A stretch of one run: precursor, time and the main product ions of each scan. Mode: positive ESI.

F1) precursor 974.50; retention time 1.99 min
{"MZ": [782.434, 796.425, 956.300, 780.442, 798.403, 784.438, 802.413, 778.435, 786.425, 960.314, 958.316, 951.858, 359.032, 800.419, 960.572, 664.517, 859.531, 804.423, 666.530, 950.685, 867.505, 548.618, 814.380, 970.272, 972.314, 716.646, 962.595, 952.618, 882.658, 861.643, 874.531, 818.820, 951.623, 968.315, 794.448, 608.567],
 "rel_int": [999, 694, 568, 516, 513, 480, 377, 350, 337, 333, 331, 313, 311, 260, 253, 249, 247, 247, 237, 235, 226, 222, 219, 215, 200, 198, 197, 197, 189, 187, 181, 174, 172, 166, 166, 163]}

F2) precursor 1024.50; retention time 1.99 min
{"MZ": [782.442, 784.445, 786.436, 798.420, 796.417, 1016.280, 778.450, 800.410, 780.438, 1018.273, 1014.266, 1006.737, 812.379, 1008.686, 802.436, 928.592, 1008.430, 890.531, 1001.729, 1012.665, 1006.453, 958.321, 865.566, 892.545, 1004.278, 834.489, 877.541, 1014.705, 1002.433, 1010.734, 1010.267, 891.563, 1020.243, 1012.290, 804.398, 864.527],
 "rel_int": [999, 753, 752, 732, 719, 717, 534, 513, 496, 440, 417, 413, 393, 351, 350, 345, 329, 319, 319, 310, 298, 289, 285, 280, 274, 271, 256, 254, 253, 244, 234, 230, 225, 224, 218, 215]}

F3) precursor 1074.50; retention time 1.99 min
{"MZ": [782.445, 956.331, 1066.426, 1070.588, 798.426, 1071.332, 359.032, 974.299, 784.463, 786.464, 890.536, 1062.443, 1055.388, 1051.687, 796.430, 1052.695, 969.577, 802.407, 944.567, 780.457, 1072.678, 1057.295, 1057.400, 150.978, 840.421, 1070.225, 1059.337, 1052.453, 894.534, 778.457, 1060.341, 854.446, 1051.359, 1033.465, 1011.369, 960.304],
 "rel_int": [999, 939, 934, 933, 857, 844, 813, 777, 722, 673, 639, 639, 636, 632, 631, 608, 606, 602, 601, 597, 587, 579, 577, 572, 565, 555, 548, 548, 530, 523, 519, 518, 517, 512, 507, 467]}

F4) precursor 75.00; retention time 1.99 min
{"MZ": [60.044, 59.060, 61.042, 55.054, 70.065, 56.052, 58.066, 53.002, 69.045, 57.056, 59.858, 65.039, 72.082, 60.067, 62.046, 63.020, 73.069, 71.066, 66.044],
 "rel_int": [999, 564, 278, 70, 63, 52, 51, 46, 45, 39, 20, 18, 17, 17, 14, 14, 12, 11, 11]}

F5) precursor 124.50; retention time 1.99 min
{"MZ": [118.086, 58.065, 72.081, 70.065, 84.045, 59.072, 55.055, 60.045, 114.067, 84.081, 104.107, 80.948, 56.050, 116.072, 119.090, 61.039, 57.058, 60.080, 83.062, 91.054, 121.028, 73.065, 86.067, 117.069, 82.947, 82.025, 71.062, 77.039, 109.010, 115.068, 67.054, 55.018, 64.017, 65.038, 96.076, 79.056],
 "rel_int": [999, 752, 514, 384, 288, 283, 274, 238, 204, 143, 131, 115, 110, 92, 86, 77, 68, 60, 56, 48, 47, 47, 43, 43, 40, 40, 38, 37, 36, 35, 35, 31, 30, 30, 28, 26]}

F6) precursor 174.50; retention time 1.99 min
{"MZ": [162.113, 135.003, 70.066, 157.098, 118.086, 80.948, 103.040, 85.028, 100.076, 60.081, 163.118, 160.099, 59.061, 84.080, 82.946, 84.045, 163.053, 58.066, 162.052, 116.071, 130.086, 102.092, 156.077, 110.071, 149.023, 143.117, 130.053, 83.058, 158.101, 170.096, 171.078, 145.048, 56.050, 111.091, 169.061, 113.021],
 "rel_int": [999, 467, 384, 360, 349, 290, 226, 161, 128, 115, 115, 113, 111, 110, 102, 97, 83, 83, 77, 73, 72, 69, 69, 68, 68, 67, 66, 61, 55, 54, 52, 51, 50, 49, 48, 48]}

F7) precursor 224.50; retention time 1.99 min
{"MZ": [135.001, 203.051, 205.156, 149.022, 144.101, 80.947, 204.053, 162.050, 219.175, 220.180, 187.056, 96.919, 70.064, 191.041, 90.975, 203.147, 177.128, 219.027, 145.102, 164.918, 114.065, 205.051, 69.069, 111.116, 82.943, 129.068, 127.120, 204.131, 140.998, 117.069, 57.069, 217.102, 119.087, 217.142, 81.067, 209.146],
 "rel_int": [999, 816, 230, 145, 123, 102, 99, 98, 87, 57, 56, 55, 51, 49, 49, 48, 45, 43, 41, 40, 40, 40, 38, 37, 37, 37, 37, 36, 35, 34, 33, 32, 31, 31, 31, 30]}

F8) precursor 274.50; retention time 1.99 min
{"MZ": [135.002, 149.023, 80.946, 162.048, 203.052, 150.977, 82.943, 164.920, 150.023, 121.028, 96.920, 104.105, 205.086, 200.038, 160.035, 164.028, 175.113, 138.904, 267.062, 201.051, 154.967, 125.000, 140.902, 161.095, 90.974, 118.086, 221.018, 134.023, 251.202, 57.068, 265.164, 225.039, 258.102, 191.040, 204.057, 136.005],
 "rel_int": [999, 860, 476, 333, 283, 169, 138, 118, 115, 71, 70, 56, 53, 51, 47, 46, 44, 42, 41, 40, 40, 40, 39, 37, 35, 35, 33, 32, 32, 31, 31, 31, 30, 30, 29, 29]}

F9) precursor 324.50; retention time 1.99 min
{"MZ": [135.003, 203.054, 162.050, 150.977, 80.947, 191.042, 164.921, 136.007, 304.974, 82.944, 270.979, 96.921, 301.145, 315.006, 250.923, 196.865, 247.015, 198.863, 163.054, 252.916, 138.908, 280.964, 150.015, 204.058, 260.955, 212.975, 164.030, 152.975, 192.040, 140.904, 134.022, 194.958, 192.959, 218.919, 191.077, 207.018],
 "rel_int": [999, 213, 124, 105, 95, 80, 60, 54, 41, 31, 30, 30, 29, 29, 28, 25, 25, 23, 23, 22, 22, 22, 21, 20, 20, 20, 20, 19, 19, 18, 16, 16, 16, 16, 15, 15]}

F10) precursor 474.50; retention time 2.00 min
{"MZ": [135.002, 359.032, 304.977, 445.119, 341.016, 162.050, 150.976, 446.121, 429.090, 306.970, 362.934, 256.821, 247.016, 364.928, 196.863, 191.040, 315.002, 254.824, 221.084, 198.862, 207.031, 250.921, 258.820, 308.880, 147.065, 314.777, 430.094, 310.873, 343.018, 80.946, 164.920, 270.981, 252.915, 360.034, 369.119, 320.949],
 "rel_int": [999, 462, 301, 269, 250, 187, 184, 183, 182, 179, 168, 164, 150, 136, 128, 128, 123, 122, 109, 106, 100, 92, 91, 90, 89, 85, 85, 84, 82, 72, 71, 68, 66, 66, 65, 64]}

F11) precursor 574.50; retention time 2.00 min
{"MZ": [135.003, 359.031, 304.977, 315.004, 150.976, 247.017, 362.933, 203.052, 306.976, 320.952, 162.050, 191.042, 250.923, 364.930, 361.013, 386.072, 416.986, 256.820, 254.825, 372.736, 480.852, 258.816, 374.738, 360.030, 418.998, 310.875, 332.022, 308.882, 374.997, 328.847, 482.832, 478.851, 219.027, 207.013, 434.686, 266.893],
 "rel_int": [999, 912, 639, 304, 303, 230, 207, 198, 189, 175, 171, 149, 148, 138, 136, 132, 125, 121, 120, 113, 113, 107, 104, 98, 95, 94, 94, 92, 92, 92, 91, 82, 82, 81, 81, 79]}

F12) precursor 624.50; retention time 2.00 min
{"MZ": [135.004, 359.031, 610.180, 304.976, 355.070, 315.006, 611.185, 150.977, 203.053, 612.184, 430.701, 191.038, 306.973, 256.823, 416.987, 602.893, 362.931, 490.658, 162.050, 310.875, 532.915, 308.882, 320.951, 356.072, 360.034, 422.893, 247.019, 254.825, 322.949, 357.071, 490.890, 219.029, 250.921, 434.695, 536.891, 614.167],
 "rel_int": [999, 999, 790, 675, 648, 367, 361, 336, 323, 306, 274, 258, 243, 237, 209, 207, 204, 186, 184, 178, 174, 169, 167, 156, 155, 155, 154, 152, 152, 151, 150, 149, 148, 141, 139, 138]}

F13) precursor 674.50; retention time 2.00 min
{"MZ": [359.027, 135.002, 304.971, 150.975, 306.969, 203.051, 310.872, 191.038, 362.932, 364.922, 652.815, 416.983, 654.718, 256.819, 314.997, 320.950, 480.853, 535.903, 247.017, 308.875, 538.797, 586.964, 664.745, 386.068, 592.859, 482.833, 422.887, 332.018, 650.820, 488.655, 426.790, 415.064, 430.085, 560.672, 374.998, 374.731],
 "rel_int": [999, 921, 706, 377, 364, 323, 271, 263, 257, 243, 240, 224, 221, 219, 218, 214, 211, 209, 206, 199, 183, 181, 174, 174, 174, 173, 170, 168, 166, 166, 158, 152, 151, 150, 149, 149]}

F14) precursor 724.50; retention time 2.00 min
{"MZ": [359.028, 304.972, 135.001, 203.051, 362.931, 714.673, 364.925, 586.958, 306.971, 480.850, 320.953, 534.894, 416.984, 550.618, 308.873, 150.975, 594.854, 702.869, 588.742, 708.750, 704.860, 596.757, 360.033, 219.027, 482.841, 250.920, 375.008, 422.892, 532.912, 247.015, 538.815, 315.004, 722.727, 720.801, 712.898, 546.600],
 "rel_int": [999, 493, 430, 278, 259, 200, 187, 185, 185, 183, 178, 176, 167, 165, 165, 164, 161, 160, 150, 145, 145, 144, 143, 143, 142, 137, 134, 127, 126, 124, 120, 120, 119, 115, 115, 114]}

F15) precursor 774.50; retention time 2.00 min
{"MZ": [359.033, 548.609, 606.574, 608.559, 666.527, 490.654, 488.657, 664.524, 662.530, 564.590, 550.606, 668.521, 604.575, 546.615, 680.512, 432.694, 682.504, 203.055, 622.538, 724.504, 610.568, 304.979, 562.588, 430.701, 742.455, 678.518, 768.742, 620.550, 492.654, 552.605, 722.487, 720.491, 135.003, 544.621, 740.466, 624.542],
 "rel_int": [999, 964, 857, 744, 720, 711, 709, 685, 622, 570, 569, 567, 526, 523, 492, 469, 462, 427, 425, 408, 393, 387, 373, 370, 370, 359, 354, 353, 341, 322, 318, 317, 303, 298, 294, 290]}

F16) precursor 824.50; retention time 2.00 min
{"MZ": [359.030, 802.408, 782.446, 780.444, 814.394, 820.810, 822.785, 784.443, 800.428, 666.517, 203.053, 664.534, 724.475, 135.005, 532.904, 806.418, 548.625, 786.432, 816.663, 722.511, 668.528, 304.980, 812.403, 606.568, 698.475, 711.021, 608.563, 816.406, 816.887, 488.662, 710.773, 490.650, 150.976, 604.569, 772.650, 774.622],
 "rel_int": [999, 582, 582, 544, 508, 502, 432, 430, 418, 418, 411, 408, 398, 384, 379, 349, 320, 315, 306, 301, 298, 292, 290, 277, 269, 261, 250, 250, 243, 242, 240, 236, 232, 229, 228, 227]}

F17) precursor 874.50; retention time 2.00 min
{"MZ": [782.452, 359.031, 780.450, 784.446, 852.497, 800.418, 798.424, 796.432, 778.454, 854.660, 746.577, 304.973, 680.501, 852.704, 832.614, 700.483, 666.518, 774.628, 864.783, 150.976, 652.730, 135.002, 825.595, 744.459, 863.538, 600.747, 736.459, 859.519, 850.691, 768.697, 861.783, 362.937, 203.055, 682.523, 866.455, 860.509],
 "rel_int": [999, 861, 653, 557, 539, 532, 492, 481, 428, 418, 378, 372, 363, 335, 332, 323, 322, 308, 297, 296, 285, 284, 278, 266, 266, 266, 265, 265, 264, 261, 255, 252, 249, 246, 245, 244]}

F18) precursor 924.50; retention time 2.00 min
{"MZ": [798.417, 800.412, 908.530, 359.027, 782.439, 902.550, 784.439, 780.453, 856.620, 796.418, 905.639, 802.414, 816.393, 814.388, 720.586, 203.053, 909.665, 656.727, 804.409, 304.974, 903.828, 901.873, 794.451, 906.514, 904.516, 682.488, 826.706, 822.761, 788.432, 836.513, 219.027, 658.717, 910.836, 676.641, 904.702, 850.466],
 "rel_int": [999, 746, 670, 579, 569, 530, 527, 462, 440, 436, 405, 395, 365, 354, 353, 344, 330, 328, 320, 316, 314, 314, 307, 305, 305, 304, 302, 300, 296, 294, 290, 288, 283, 272, 270, 263]}

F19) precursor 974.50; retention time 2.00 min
{"MZ": [784.440, 782.447, 798.412, 778.448, 780.447, 796.409, 958.605, 800.415, 802.418, 972.280, 786.435, 794.419, 960.311, 968.290, 359.032, 960.585, 958.296, 966.273, 203.051, 832.723, 814.374, 954.323, 954.724, 967.713, 873.645, 968.586, 836.517, 963.582, 956.614, 957.260, 861.522, 804.403, 954.281, 966.708, 834.509, 810.385],
 "rel_int": [999, 986, 926, 765, 723, 718, 684, 638, 592, 575, 527, 450, 445, 433, 420, 419, 405, 395, 390, 389, 386, 380, 378, 370, 360, 355, 342, 331, 329, 327, 323, 312, 303, 294, 283, 280]}

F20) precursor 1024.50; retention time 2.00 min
{"MZ": [782.437, 798.418, 784.446, 796.419, 1014.277, 780.458, 800.409, 778.438, 1012.293, 1002.660, 1010.349, 1012.685, 812.398, 786.438, 920.613, 1002.778, 892.534, 1014.616, 802.390, 1006.221, 987.317, 1001.757, 1022.232, 1009.765, 1000.711, 832.528, 1008.558, 794.426, 1022.326, 788.419, 1006.517, 1021.716, 219.025, 1018.263, 1004.595, 902.577],
 "rel_int": [999, 846, 809, 732, 608, 576, 540, 483, 468, 434, 399, 377, 338, 334, 317, 317, 300, 298, 295, 295, 292, 284, 276, 262, 261, 259, 250, 244, 242, 232, 227, 219, 219, 218, 215, 215]}

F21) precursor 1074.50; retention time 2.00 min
{"MZ": [784.435, 888.555, 796.409, 1054.391, 908.548, 836.483, 962.313, 1056.592, 1072.286, 798.422, 780.441, 1066.448, 1062.389, 976.302, 974.320, 203.053, 886.555, 782.428, 1059.816, 794.418, 716.639, 1034.255, 778.462, 800.399, 1058.635, 850.434, 1070.455, 1070.339, 1058.360, 1071.356, 856.482, 954.309, 903.503, 861.546, 1052.772, 1065.719],
 "rel_int": [999, 971, 859, 839, 784, 729, 688, 670, 655, 649, 643, 630, 627, 580, 576, 572, 552, 538, 507, 501, 495, 476, 474, 461, 457, 454, 437, 436, 434, 434, 413, 409, 398, 391, 384, 384]}

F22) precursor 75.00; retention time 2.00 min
{"MZ": [60.044, 59.059, 61.041, 55.054, 57.059, 69.043, 53.002, 56.050, 72.079, 65.039, 59.862, 70.066, 53.040, 58.066, 57.041, 59.996, 51.024, 60.677, 60.395],
 "rel_int": [999, 622, 232, 127, 66, 56, 52, 47, 41, 38, 37, 29, 29, 21, 17, 15, 12, 11, 11]}

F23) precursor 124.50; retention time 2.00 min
{"MZ": [118.085, 58.064, 72.080, 70.064, 55.053, 59.072, 84.044, 60.043, 56.049, 84.079, 114.065, 104.106, 80.946, 57.056, 71.062, 61.036, 83.059, 119.087, 60.079, 91.053, 117.067, 65.037, 116.069, 73.083, 87.042, 77.038, 115.056, 73.064, 121.026, 90.974, 96.075, 79.053, 82.946, 64.015, 67.053, 81.071],
 "rel_int": [999, 850, 532, 375, 301, 286, 281, 195, 157, 153, 135, 114, 102, 80, 70, 68, 63, 62, 56, 46, 44, 43, 43, 40, 38, 35, 34, 33, 33, 31, 31, 28, 26, 26, 25, 25]}

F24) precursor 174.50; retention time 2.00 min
{"MZ": [162.111, 135.002, 70.064, 118.084, 157.096, 80.946, 103.038, 85.028, 59.060, 60.080, 100.074, 102.091, 84.079, 143.117, 110.071, 163.115, 116.070, 160.097, 163.040, 58.064, 130.087, 158.095, 149.022, 82.944, 171.074, 156.079, 145.050, 170.095, 143.078, 90.976, 162.048, 130.048, 55.053, 159.078, 56.049, 93.059],
 "rel_int": [999, 506, 374, 362, 326, 307, 189, 178, 147, 133, 129, 123, 120, 108, 103, 101, 101, 100, 99, 95, 92, 91, 86, 82, 80, 77, 74, 60, 59, 59, 58, 58, 56, 54, 54, 52]}

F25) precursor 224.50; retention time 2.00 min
{"MZ": [135.002, 203.053, 205.157, 144.101, 191.038, 80.946, 162.051, 204.055, 187.059, 219.175, 149.025, 220.183, 204.122, 96.919, 70.065, 157.095, 82.944, 136.006, 164.921, 90.974, 159.066, 145.104, 150.978, 69.068, 217.124, 203.147, 129.069, 214.012, 211.155, 219.030, 127.122, 177.128, 171.109, 98.916, 62.980, 207.173],
 "rel_int": [999, 762, 170, 89, 80, 79, 77, 65, 58, 56, 54, 47, 45, 43, 41, 37, 37, 36, 36, 36, 35, 35, 34, 32, 31, 30, 30, 29, 27, 26, 25, 24, 23, 23, 22, 21]}

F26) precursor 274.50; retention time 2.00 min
{"MZ": [135.002, 149.023, 162.049, 80.947, 203.052, 150.976, 164.920, 82.945, 150.027, 205.085, 267.059, 138.907, 177.047, 96.922, 263.014, 258.111, 221.018, 104.108, 140.903, 198.862, 202.994, 140.069, 121.029, 191.038, 154.967, 136.005, 225.035, 164.029, 118.088, 212.973, 175.116, 104.993, 174.014, 200.040, 178.024, 152.976],
 "rel_int": [999, 859, 392, 349, 325, 181, 127, 117, 90, 82, 61, 61, 57, 53, 51, 49, 47, 45, 44, 40, 38, 38, 38, 37, 37, 36, 34, 33, 33, 33, 33, 31, 30, 29, 28, 28]}

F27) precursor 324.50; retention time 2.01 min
{"MZ": [135.003, 203.054, 162.050, 80.948, 150.978, 164.920, 191.039, 96.922, 301.145, 136.006, 315.005, 250.920, 82.945, 304.978, 160.037, 138.907, 196.863, 247.019, 192.963, 270.978, 198.862, 202.984, 164.030, 260.948, 212.972, 252.921, 174.994, 258.986, 187.059, 140.906, 289.045, 158.963, 154.970, 276.931, 192.039, 204.056],
 "rel_int": [999, 210, 144, 102, 102, 84, 59, 39, 39, 37, 36, 32, 28, 28, 26, 26, 24, 23, 23, 20, 20, 20, 19, 18, 17, 17, 17, 17, 16, 15, 15, 15, 15, 15, 14, 14]}

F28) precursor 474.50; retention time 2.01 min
{"MZ": [135.003, 359.031, 445.122, 341.018, 304.977, 429.089, 162.049, 150.976, 362.932, 254.827, 342.021, 256.824, 364.932, 315.003, 247.018, 191.039, 306.972, 207.030, 446.124, 198.861, 369.124, 196.866, 447.118, 250.918, 314.783, 430.097, 80.947, 360.035, 281.056, 310.877, 221.085, 361.022, 343.020, 308.877, 312.785, 252.916],
 "rel_int": [999, 526, 290, 284, 224, 201, 188, 167, 167, 159, 141, 132, 132, 126, 118, 113, 101, 97, 94, 90, 90, 88, 88, 82, 73, 73, 68, 68, 67, 64, 63, 63, 62, 62, 61, 57]}

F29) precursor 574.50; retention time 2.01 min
{"MZ": [359.030, 135.002, 304.973, 150.976, 306.968, 362.932, 162.049, 364.928, 315.002, 480.843, 247.017, 191.039, 416.990, 320.945, 256.822, 374.734, 203.052, 254.824, 482.841, 258.817, 250.920, 360.034, 372.732, 432.688, 550.875, 418.982, 322.945, 332.021, 335.929, 386.080, 474.960, 308.876, 266.895, 420.889, 198.859, 478.859],
 "rel_int": [999, 822, 415, 300, 217, 213, 208, 196, 191, 184, 183, 169, 157, 149, 145, 139, 120, 116, 108, 104, 101, 97, 95, 90, 86, 86, 85, 84, 83, 82, 80, 78, 77, 76, 75, 74]}

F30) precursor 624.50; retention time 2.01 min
{"MZ": [135.003, 359.029, 610.184, 304.976, 611.182, 355.068, 203.051, 362.933, 612.178, 150.976, 416.989, 256.820, 247.014, 306.971, 375.005, 432.689, 613.184, 315.004, 320.946, 310.879, 478.847, 532.904, 308.879, 250.920, 386.074, 191.041, 430.692, 356.070, 162.049, 488.658, 219.024, 364.933, 615.146, 303.990, 254.825, 422.887],
 "rel_int": [999, 972, 709, 703, 460, 421, 395, 337, 319, 298, 240, 217, 211, 206, 191, 185, 184, 180, 169, 169, 169, 165, 161, 159, 158, 152, 151, 149, 142, 142, 135, 135, 135, 124, 121, 117]}

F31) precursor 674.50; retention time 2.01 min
{"MZ": [359.033, 135.003, 304.978, 534.897, 650.822, 150.977, 203.056, 306.975, 538.812, 256.824, 480.847, 310.875, 219.029, 654.733, 364.934, 490.653, 320.950, 315.012, 362.937, 656.725, 540.807, 360.034, 658.690, 429.092, 247.022, 532.901, 550.613, 308.883, 548.619, 660.873, 666.796, 250.919, 544.711, 386.082, 586.971, 416.989],
 "rel_int": [999, 664, 567, 304, 271, 229, 222, 222, 220, 179, 172, 169, 168, 167, 167, 161, 159, 157, 155, 153, 152, 150, 149, 148, 147, 141, 140, 138, 136, 135, 134, 134, 132, 131, 130, 128]}

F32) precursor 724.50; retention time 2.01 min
{"MZ": [359.033, 304.976, 135.004, 203.053, 604.939, 362.935, 219.027, 708.768, 386.077, 704.897, 706.877, 150.977, 306.973, 315.006, 586.954, 191.041, 480.846, 364.932, 320.952, 548.624, 532.906, 592.867, 310.877, 589.957, 542.710, 538.813, 566.910, 546.712, 702.879, 471.047, 490.657, 590.876, 591.737, 716.641, 534.912, 706.787],
 "rel_int": [999, 471, 439, 384, 263, 260, 253, 226, 222, 219, 204, 204, 199, 197, 180, 179, 177, 177, 170, 170, 168, 167, 157, 156, 155, 155, 153, 150, 150, 145, 143, 143, 143, 140, 139, 139]}

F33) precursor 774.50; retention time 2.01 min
{"MZ": [359.032, 606.570, 664.533, 608.568, 548.605, 490.651, 432.693, 604.570, 430.701, 488.663, 680.501, 666.529, 550.610, 304.977, 562.594, 566.581, 546.619, 624.543, 740.457, 668.520, 564.594, 135.003, 724.480, 768.741, 492.658, 446.671, 682.502, 772.644, 738.468, 362.934, 662.536, 256.823, 766.768, 434.694, 626.540, 728.478],
 "rel_int": [999, 902, 791, 782, 713, 657, 635, 621, 616, 599, 576, 538, 508, 495, 463, 462, 460, 450, 440, 425, 418, 416, 406, 405, 385, 376, 364, 361, 360, 357, 341, 331, 329, 324, 314, 308]}

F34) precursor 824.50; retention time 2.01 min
{"MZ": [359.029, 820.786, 782.451, 802.405, 304.973, 814.398, 664.519, 780.449, 822.768, 816.386, 135.002, 722.499, 704.860, 784.453, 430.692, 698.462, 606.570, 203.053, 668.523, 812.393, 548.608, 546.611, 801.578, 362.934, 592.859, 748.496, 696.474, 600.658, 532.904, 822.701, 811.682, 778.447, 724.471, 416.981, 666.520, 766.715],
 "rel_int": [999, 598, 533, 504, 496, 423, 421, 413, 381, 362, 351, 340, 329, 322, 320, 319, 312, 304, 304, 292, 276, 276, 271, 270, 263, 248, 247, 244, 244, 242, 239, 235, 235, 234, 234, 232]}

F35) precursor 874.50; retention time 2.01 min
{"MZ": [359.027, 780.455, 798.421, 135.000, 853.754, 852.467, 782.435, 850.686, 203.053, 778.435, 680.506, 684.502, 784.442, 867.506, 577.511, 858.669, 716.566, 868.975, 676.614, 682.505, 534.901, 622.545, 304.970, 866.450, 850.475, 578.525, 852.748, 832.612, 865.653, 862.563, 666.528, 775.566, 150.975, 480.843, 708.778, 862.434],
 "rel_int": [999, 992, 659, 635, 579, 567, 545, 526, 512, 507, 497, 485, 460, 431, 416, 405, 392, 371, 370, 362, 360, 356, 355, 355, 354, 352, 352, 347, 343, 341, 334, 326, 325, 322, 312, 305]}

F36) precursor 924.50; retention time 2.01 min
{"MZ": [904.540, 798.406, 800.405, 359.030, 906.512, 796.421, 802.415, 910.519, 915.620, 915.829, 905.826, 908.508, 203.051, 786.442, 780.443, 784.454, 924.493, 682.503, 794.414, 774.621, 840.437, 920.516, 914.586, 838.486, 900.736, 810.425, 666.517, 909.617, 778.474, 794.456, 918.607, 911.945, 386.078, 911.802, 903.483, 912.581],
 "rel_int": [999, 834, 822, 818, 789, 739, 609, 608, 566, 552, 522, 508, 476, 472, 471, 459, 456, 452, 450, 440, 432, 427, 424, 406, 406, 397, 397, 392, 377, 370, 370, 353, 340, 340, 338, 337]}

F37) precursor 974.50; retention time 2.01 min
{"MZ": [780.447, 782.448, 800.435, 798.430, 796.429, 956.337, 784.456, 960.583, 666.538, 970.297, 786.448, 956.604, 792.446, 972.301, 664.556, 861.553, 203.057, 814.413, 804.411, 961.616, 794.413, 950.645, 960.324, 824.445, 359.033, 968.765, 964.773, 680.516, 816.389, 970.709, 802.427, 810.348, 888.570, 662.542, 778.453, 954.613],
 "rel_int": [999, 958, 624, 611, 583, 575, 563, 498, 480, 468, 438, 435, 423, 423, 388, 383, 373, 371, 341, 341, 340, 339, 328, 315, 315, 314, 310, 302, 300, 296, 285, 284, 284, 283, 280, 280]}

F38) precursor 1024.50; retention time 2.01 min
{"MZ": [780.468, 784.443, 798.407, 796.428, 802.424, 800.418, 1016.268, 782.453, 786.445, 778.456, 664.534, 1012.702, 359.034, 1005.492, 836.517, 890.564, 203.052, 666.509, 852.416, 1008.618, 911.709, 1000.668, 776.465, 1014.640, 135.004, 1022.272, 906.549, 1020.670, 1021.885, 1012.451, 1004.663, 956.600, 1001.493, 1001.681, 1000.777, 958.659],
 "rel_int": [999, 989, 758, 676, 612, 491, 450, 447, 447, 447, 436, 417, 401, 355, 353, 350, 342, 328, 327, 313, 310, 297, 287, 284, 273, 269, 268, 268, 268, 267, 266, 260, 253, 236, 236, 231]}

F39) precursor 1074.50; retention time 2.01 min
{"MZ": [836.490, 1068.422, 1070.209, 1066.707, 954.315, 1067.385, 798.426, 1068.318, 782.444, 800.407, 780.443, 1072.300, 814.381, 972.307, 1054.652, 1062.219, 794.428, 958.317, 792.427, 802.410, 1072.426, 1066.396, 1064.385, 862.606, 1069.374, 940.625, 908.476, 855.524, 1052.252, 1053.487, 821.555, 1024.229, 1068.091, 1061.768, 1062.436, 1052.712],
 "rel_int": [999, 956, 954, 898, 843, 808, 699, 693, 690, 675, 667, 608, 603, 578, 577, 572, 571, 547, 543, 524, 523, 519, 518, 516, 490, 487, 479, 462, 457, 456, 453, 449, 434, 432, 432, 429]}

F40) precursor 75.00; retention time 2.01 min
{"MZ": [60.043, 59.057, 61.039, 55.053, 69.043, 72.079, 57.055, 53.001, 56.049, 58.063, 62.044, 70.063, 71.064, 51.023, 65.035, 73.062, 57.035, 73.084, 67.054, 53.036],
 "rel_int": [999, 644, 234, 106, 53, 48, 34, 29, 28, 25, 22, 21, 21, 19, 15, 14, 12, 12, 11, 10]}

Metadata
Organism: Homo sapiens
Mass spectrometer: TripleTOF 5600+
Clinical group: NASH with hepatocellular carcinoma
Method: SWATH positive mode
Material: serum
Dataset: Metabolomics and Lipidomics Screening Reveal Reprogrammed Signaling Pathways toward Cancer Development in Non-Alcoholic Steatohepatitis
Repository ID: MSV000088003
